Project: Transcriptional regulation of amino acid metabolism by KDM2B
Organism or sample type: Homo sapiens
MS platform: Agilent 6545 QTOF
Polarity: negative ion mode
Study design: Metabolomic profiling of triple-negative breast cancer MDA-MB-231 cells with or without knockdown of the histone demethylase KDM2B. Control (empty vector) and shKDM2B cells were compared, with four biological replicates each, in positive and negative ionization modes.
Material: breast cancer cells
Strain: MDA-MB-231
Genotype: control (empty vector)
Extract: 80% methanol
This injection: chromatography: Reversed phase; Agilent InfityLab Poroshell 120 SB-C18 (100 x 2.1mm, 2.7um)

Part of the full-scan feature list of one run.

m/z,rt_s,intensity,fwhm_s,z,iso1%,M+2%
519.821,74,3.2e5,2,-,-,-
335.950,74,3.0e5,3,-,-,-
583.819,74,2.6e5,5,-,-,-
441.878,74,2.6e5,3,-,-,-
513.867,74,2.2e5,3,-,-,-
579.777,74,2.0e5,5,-,-,-
277.991,74,1.8e5,5,-,-,-
350.031,74,1.7e5,3,-,-,-
126.002,74,1.3e5,3,-,-,-
523.863,74,3.3e5,3,-,-,-
397.950,74,2.8e5,4,-,-,-
286.060,74,2.7e5,4,-,-,-
457.953,74,2.6e5,3,-,-,-
294.069,74,2.5e5,4,-,-,-
316.013,74,2.4e5,3,-,-,-
643.822,74,2.3e5,3,-,-,-
439.881,74,2.2e5,4,-,-,-
501.881,74,2.1e5,4,-,-,-
416.829,74,2.1e5,5,-,-,-
189.034,74,1.9e5,4,-,-,-
467.901,74,1.9e5,3,-,-,-
641.779,74,1.7e5,3,-,-,-
373.971,74,1.6e5,3,-,-,-
412.031,74,1.6e5,3,-,-,-
399.995,74,1.6e5,3,-,-,-
352.028,74,1.5e5,4,-,-,-
259.808,74,1.5e5,3,-,-,-
515.912,74,1.5e5,3,-,-,-
257.811,74,1.5e5,5,-,-,-
362.998,74,1.4e5,3,-,-,-
537.857,74,1.3e5,3,-,-,-
119.034,74,1.3e5,7,-,-,-
192.988,74,1.3e5,5,-,-,-
375.968,74,1.0e5,4,-,-,-
110.000,74,1.0e5,5,-,-,-
761.738,74,9.8e4,3,-,-,-
163.023,74,9.2e4,4,-,-,-
354.072,75,3.3e5,4,-,-,-
527.904,75,3.1e5,3,-,-,-
574.760,75,2.7e5,5,-,-,-
323.078,75,2.7e5,3,-,-,-
525.860,75,2.5e5,3,-,-,-
378.012,75,2.4e5,3,-,-,-
247.057,75,2.3e5,3,-,-,-
603.901,75,2.3e5,3,-,-,-
632.720,75,2.2e5,4,-,-,-
172.898,75,2.2e5,5,-,-,-
225.061,75,2.1e5,12,-,-,-
281.978,75,2.0e5,3,-,-,-
497.972,75,1.6e5,3,-,-,-
171.005,75,1.4e5,8,-,-,-
421.940,75,1.4e5,3,-,-,-
296.869,75,1.4e5,4,-,-,-
705.822,75,1.4e5,3,-,-,-
656.746,75,1.1e5,4,-,-,-
304.944,75,1.1e5,5,-,-,-
193.998,75,8.4e4,5,-,-,-
563.880,76,3.8e5,3,-,-,-
372.864,76,3.6e5,5,-,-,-
256.876,76,3.0e5,5,-,-,-
674.781,76,2.9e5,4,-,-,-
634.764,76,2.9e5,3,-,-,-
625.883,76,2.9e5,3,-,-,-
230.858,76,2.7e5,5,-,-,-
696.763,76,2.7e5,3,-,-,-
454.951,76,2.6e5,3,-,-,-
343.091,76,2.5e5,6,-,-,-
652.801,76,2.4e5,3,-,-,-
354.827,76,1.9e5,3,-,-,-
478.828,76,1.8e5,3,-,-,-
594.745,76,1.8e5,5,-,-,-
516.950,76,1.8e5,3,-,-,-
628.677,76,1.7e5,5,-,-,-
430.822,76,1.7e5,4,-,-,-
692.721,76,1.7e5,5,-,-,-
435.971,76,1.6e5,4,-,-,-
621.840,76,1.5e5,3,-,-,-
316.910,76,1.5e5,3,-,-,-
754.722,76,1.3e5,3,-,-,-
122.974,76,1.3e5,4,-,-,-
683.841,76,1.3e5,3,-,-,-
512.909,76,1.2e5,4,-,-,-
554.999,76,1.0e5,3,-,-,-
539.855,76,1.0e5,3,-,-,-
237.019,76,8.4e4,3,-,-,-
258.873,76,8.2e4,8,-,-,-
180.033,76,7.5e4,4,-,-,-
714.704,76,7.3e4,3,-,-,-
307.115,76,3.7e5,5,-,-,-
406.075,76,2.8e5,5,-,-,-
474.786,76,2.5e5,4,-,-,-
516.802,76,2.2e5,5,-,-,-
492.824,76,2.0e5,3,-,-,-
845.993,76,1.6e5,4,-,-,-
536.787,76,1.5e5,3,-,-,-
405.091,76,1.5e5,3,-,-,-
468.778,76,1.4e5,3,-,-,-
168.835,76,1.3e5,4,-,-,-
432.820,76,1.3e5,3,-,-,-
374.861,76,1.2e5,4,-,-,-
596.744,76,1.2e5,3,-,-,-
602.432,76,1.1e5,4,-,-,-
654.702,76,6.7e4,4,-,-,-
197.022,77,2.9e5,6,-,-,-
233.078,77,2.8e5,5,-,-,-
568.721,77,2.5e5,5,-,-,-
727.037,77,1.7e5,8,-,-,-
428.058,77,1.7e5,6,-,-,-
824.010,77,1.4e5,6,-,-,-
511.451,77,1.3e5,6,-,-,-
402.794,77,9.8e4,3,-,-,-
548.017,77,9.0e4,3,-,-,-
253.050,77,8.6e4,6,-,-,-
690.677,77,7.6e4,3,-,-,-
706.989,77,7.5e4,6,-,-,-
358.007,77,7.2e4,3,-,-,-
210.962,77,7.1e4,3,-,-,-
620.931,77,4.3e4,4,-,-,-
88.039,78,3.4e5,5,-,-,-
300.049,78,3.3e5,8,-,-,-
166.038,78,3.2e5,4,-,-,-
366.057,78,2.1e5,7,-,-,-
377.085,78,1.7e5,6,-,-,-
463.915,78,1.4e5,3,-,-,-
540.430,78,1.1e5,5,-,-,-
592.700,78,6.9e4,3,-,-,-
180.930,78,6.7e4,4,-,-,-
624.637,78,6.2e4,3,-,-,-
352.784,78,2.2e5,5,-,-,-
203.066,78,2.1e5,4,-,-,-
193.815,78,1.9e5,6,-,-,-
704.052,78,1.4e5,8,-,-,-
318.059,78,1.1e5,5,-,-,-
201.088,78,8.5e4,3,-,-,-
569.410,78,8.0e4,4,-,-,-
458.948,78,8.0e4,6,-,-,-
588.659,78,8.0e4,6,-,-,-
500.972,78,7.2e4,7,-,-,-
188.896,78,7.0e4,6,-,-,-
281.956,78,6.8e4,3,-,-,-
590.656,78,6.5e4,5,-,-,-
368.054,78,6.5e4,6,-,-,-
272.000,78,5.2e4,6,-,-,-
399.751,78,5.1e4,4,-,-,-
188.020,78,5.0e4,3,-,-,-
190.071,79,3.6e5,8,-,-,-
344.075,79,1.6e5,8,-,-,-
282.778,79,1.4e5,6,-,-,-
181.965,79,1.2e5,6,-,-,-
568.387,79,9.9e4,7,-,-,-
526.659,79,9.3e4,5,-,-,-
283.079,79,8.2e4,5,-,-,-
521.970,79,7.6e4,6,-,-,-
424.017,79,7.4e4,4,-,-,-
586.616,79,6.0e4,5,-,-,-
522.649,79,5.8e4,4,-,-,-
648.616,79,5.4e4,3,-,-,-
366.874,79,4.8e4,5,-,-,-
426.014,79,4.7e4,3,-,-,-
201.801,80,3.7e5,9,-,-,-
242.985,80,2.5e5,3,-,-,-
153.867,80,2.2e5,8,-,-,-
410.742,80,2.0e5,6,-,-,-
444.674,80,1.8e5,4,-,-,-
155.864,80,1.3e5,8,-,-,-
459.970,80,1.1e5,6,-,-,-
468.701,80,1.1e5,6,-,-,-
224.933,80,1.0e5,8,-,-,-
470.698,80,1.0e5,5,-,-,-
544.936,80,9.8e4,8,-,-,-
509.430,80,9.5e4,6,-,-,-
564.633,80,9.2e4,4,-,-,-
290.969,80,9.0e4,3,-,-,-
480.451,80,8.8e4,6,-,-,-
597.367,80,8.8e4,6,-,-,-
418.929,80,8.7e4,6,-,-,-
510.429,80,8.3e4,6,-,-,-
278.961,80,7.7e4,3,-,-,-
269.055,80,7.6e4,6,-,-,-
308.978,80,7.0e4,8,-,-,-
289.069,80,6.8e4,5,-,-,-
480.930,80,6.7e4,5,-,-,-
294.948,80,6.4e4,3,-,-,-
240.002,80,6.4e4,3,-,-,-
558.595,80,5.6e4,4,-,-,-
602.895,80,5.2e4,6,-,-,-
923.889,80,4.8e4,5,-,-,-
183.962,80,4.5e4,4,-,-,-
161.044,80,2.9e5,26,-,-,-
164.835,80,2.8e5,11,-,-,-
805.975,80,2.4e5,9,1,26,35
149.044,80,2.2e5,8,-,-,-
234.992,80,2.1e5,3,-,-,-
287.052,80,2.1e5,8,-,-,-
114.055,80,2.0e5,6,-,-,-
482.935,80,1.5e5,6,-,-,-
178.036,80,1.5e5,3,-,-,-
522.954,80,1.4e5,8,-,-,-
863.931,80,1.2e5,6,-,-,-
502.634,80,1.2e5,5,-,-,-
